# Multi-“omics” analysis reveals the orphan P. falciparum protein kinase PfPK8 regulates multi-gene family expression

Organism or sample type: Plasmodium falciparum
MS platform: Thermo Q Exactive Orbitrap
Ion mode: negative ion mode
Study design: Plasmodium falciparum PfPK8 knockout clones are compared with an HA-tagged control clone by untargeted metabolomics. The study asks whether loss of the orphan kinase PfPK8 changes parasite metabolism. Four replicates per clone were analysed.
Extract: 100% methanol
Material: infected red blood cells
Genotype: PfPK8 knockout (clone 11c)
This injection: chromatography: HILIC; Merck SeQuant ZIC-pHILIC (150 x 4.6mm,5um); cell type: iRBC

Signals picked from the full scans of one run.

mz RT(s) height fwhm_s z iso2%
99.009 320 8.1e4 37 - -
830.589 320 7.5e4 32 - -
112.993 321 2.6e5 7 - -
112.972 321 5.8e4 8 - -
255.269 322 8.7e4 23 - -
283.306 322 7.2e4 23 - -
94.068 322 5.0e4 18 - -
213.186 322 5.0e4 12 - -
341.183 323 1.5e5 36 - -
894.588 323 5.8e4 18 1 -
112.979 324 1.2e5 7 - -
255.262 324 1.0e5 9 - -
136.040 324 6.3e4 17 - -
167.038 324 5.2e4 8 - -
697.480 325 6.4e4 4 - -
101.024 325 5.0e4 13 - -
149.082 325 4.7e4 7 - -
112.975 328 1.3e5 22 - -
255.197 328 8.9e4 26 - -
120.046 328 4.6e4 5 - -
112.994 329 2.0e5 11 - -
722.513 330 5.9e4 35 1 -
142.051 330 4.5e4 8 - -
832.577 330 9.4e4 8 - -
267.233 330 4.6e4 10 - -
781.545 331 5.5e4 20 - -
883.534 331 4.7e4 21 - -
167.038 331 4.5e4 7 - -
112.999 332 6.1e4 11 - -
138.056 333 1.3e5 29 - -
187.109 333 1.2e5 49 - -
91.022 333 1.1e5 29 - -
283.297 334 1.1e5 13 - -
834.525 335 5.2e4 67 - -
116.960 335 5.2e4 10 - -
179.056 336 4.8e4 7 - -
94.068 337 4.8e4 13 - -
886.553 337 4.7e4 9 - -
217.119 338 2.2e5 39 - -
94.292 338 6.7e4 139 - -
813.547 338 5.0e4 17 - -
473.208 339 6.5e4 41 - -
91.022 340 1.0e5 27 - -
315.075 340 5.4e4 9 - -
911.567 340 5.1e4 9 - -
255.211 341 6.6e4 7 - -
164.072 343 6.7e4 15 - -
98.967 343 6.3e4 53 - -
833.604 343 4.7e4 10 - -
341.147 344 6.1e4 28 - -
91.174 344 6.1e4 51 - -
173.082 344 4.9e4 6 - -
860.537 344 4.7e4 9 - -
164.900 345 1.6e5 39 - -
758.572 345 6.3e4 24 1 -
258.135 346 9.7e4 62 - -
149.082 346 4.7e4 8 - -
382.173 348 4.0e5 61 - -
112.995 348 1.3e5 6 - -
832.600 348 7.1e4 15 - -
218.103 348 5.0e4 27 - -
162.903 350 2.1e5 43 - -
100.986 350 1.0e5 172 - -
383.176 350 7.7e4 61 - -
105.038 350 6.7e4 32 - -
181.072 350 5.1e4 14 - -
820.409 351 4.9e4 24 - -
112.997 355 1.2e5 4 - -
255.197 356 6.2e4 11 - -
213.124 357 6.8e4 15 - -
779.567 357 4.9e4 26 - -
703.513 358 6.1e4 39 - -
830.593 358 5.9e4 13 - -
112.977 361 1.9e5 20 - -
112.993 362 2.0e5 43 - -
824.593 362 6.5e4 71 - -
303.233 362 4.6e4 7 - -
832.578 363 7.5e4 33 1 -
613.389 364 6.7e4 41 - -
1014.782 364 6.5e4 6 - -
911.566 364 5.2e4 13 - -
700.501 366 6.9e4 27 - -
112.973 366 6.1e4 9 - -
142.051 366 5.2e4 19 - -
136.040 367 6.5e4 35 - -
528.268 368 6.8e4 13 1 -
836.603 368 5.3e4 35 - -
1009.748 368 5.0e4 72 - -
178.096 370 4.9e4 20 - -
1012.768 372 6.7e4 72 - -
731.543 375 1.1e5 131 - -
769.559 375 8.9e4 84 - -
103.015 375 6.6e4 101 - -
112.979 378 1.3e5 11 - -
986.752 378 6.3e4 58 - -
835.594 380 8.4e4 6 - -
250.145 381 4.6e4 19 - -
703.513 381 6.3e4 37 - -
415.184 384 4.4e5 62 1 6
354.053 384 8.3e4 27 - -
332.147 385 7.9e4 37 1 -
112.977 388 2.2e5 10 - -
112.996 388 1.3e5 12 - -
146.025 389 5.3e4 56 - -
732.550 390 4.6e4 13 - -
985.748 391 9.8e4 133 - -
851.617 391 6.5e4 87 - -
836.603 391 4.9e4 26 - -
312.266 392 9.3e4 36 - -
1013.777 393 8.7e4 102 - -
835.594 395 8.0e4 35 - -
105.936 395 4.6e4 36 - -
834.524 400 4.6e4 32 - -
729.529 401 4.9e4 7 - -
862.621 401 4.8e4 28 - -
112.973 402 6.1e4 18 - -
112.979 403 1.5e5 8 - -
778.572 403 5.8e4 13 - -
227.225 403 5.3e4 14 - -
185.112 404 1.2e5 259 - -
107.997 411 4.6e4 18 - -
119.050 414 5.7e4 51 - -
730.539 416 2.1e5 166 - -
719.535 416 6.1e4 63 - -
700.501 416 4.9e4 21 - -
778.578 417 5.2e4 10 - -
112.977 418 2.7e5 4 - -
865.572 418 1.6e5 85 - -
1011.763 418 1.1e5 106 - -
227.178 418 6.8e4 16 - -
255.205 418 5.7e4 12 - -
108.996 418 5.6e4 10 - -
887.564 418 4.9e4 38 - -
691.511 419 5.4e4 45 - -
112.994 422 1.5e5 31 - -
885.550 422 7.9e4 36 1 -
860.537 423 6.1e4 25 - -
834.516 424 7.1e4 25 - -
812.543 425 1.0e5 84 - -
866.572 425 5.1e4 26 - -
859.534 426 1.1e5 43 - -
808.506 426 6.5e4 33 1 -
95.954 426 5.2e4 71 - -
379.753 426 5.0e4 8 - -
193.072 426 4.8e4 31 - -
112.994 429 2.3e5 8 - -
255.261 429 7.0e4 4 - -
227.226 429 6.8e4 5 - -
393.769 430 1.9e5 59 - -
758.498 431 5.5e4 31 - -
833.517 431 5.2e4 29 - -
784.514 432 1.7e5 62 1 -
112.977 432 1.7e5 5 - -
690.507 432 1.1e5 87 - -
112.998 432 7.2e4 5 - -
674.485 432 6.2e4 48 - -
255.255 432 4.8e4 26 - -
835.528 433 2.6e5 63 - -
392.761 433 7.5e4 31 - -
760.514 435 2.1e5 57 1 -
394.270 435 1.0e5 45 - -
120.067 435 6.3e4 62 - -
88.040 435 5.9e4 95 - -
113.024 435 5.2e4 12 - -
112.994 436 1.7e5 14 - -
112.979 436 1.7e5 5 - -
93.001 436 4.9e4 25 - -
87.618 437 5.5e4 37 - -
528.268 437 4.8e4 11 - -
103.999 439 6.4e4 47 - -
116.960 439 5.3e4 26 - -
112.979 440 1.3e5 5 - -
255.262 440 5.0e4 11 - -
112.977 444 2.5e5 12 - -
108.997 444 6.8e4 13 - -
248.080 448 1.3e5 24 2 -
462.247 448 6.2e4 38 - -
103.015 448 6.0e4 18 - -
115.004 448 5.4e4 28 - -
135.971 448 4.8e4 30 - -
701.511 449 9.7e4 65 - -
227.211 449 4.7e4 23 - -
130.051 450 6.0e4 92 - -
227.178 451 1.1e5 15 - -
255.205 451 6.4e4 13 - -
277.145 452 7.8e4 69 - -
435.227 452 5.8e4 41 - -
112.993 454 2.3e5 14 - -
110.008 454 9.8e4 73 - -
280.236 454 6.9e4 18 - -
124.004 454 4.8e4 24 - -
129.019 455 7.9e4 53 - -
311.169 456 1.6e5 63 1 -
283.239 456 4.6e4 29 - -
325.184 458 1.2e5 56 - -
211.134 458 6.2e4 20 - -
137.941 458 5.1e4 15 - -
901.702 458 5.0e4 31 - -
109.012 458 4.9e4 10 - -
112.994 458 2.7e5 4 - -
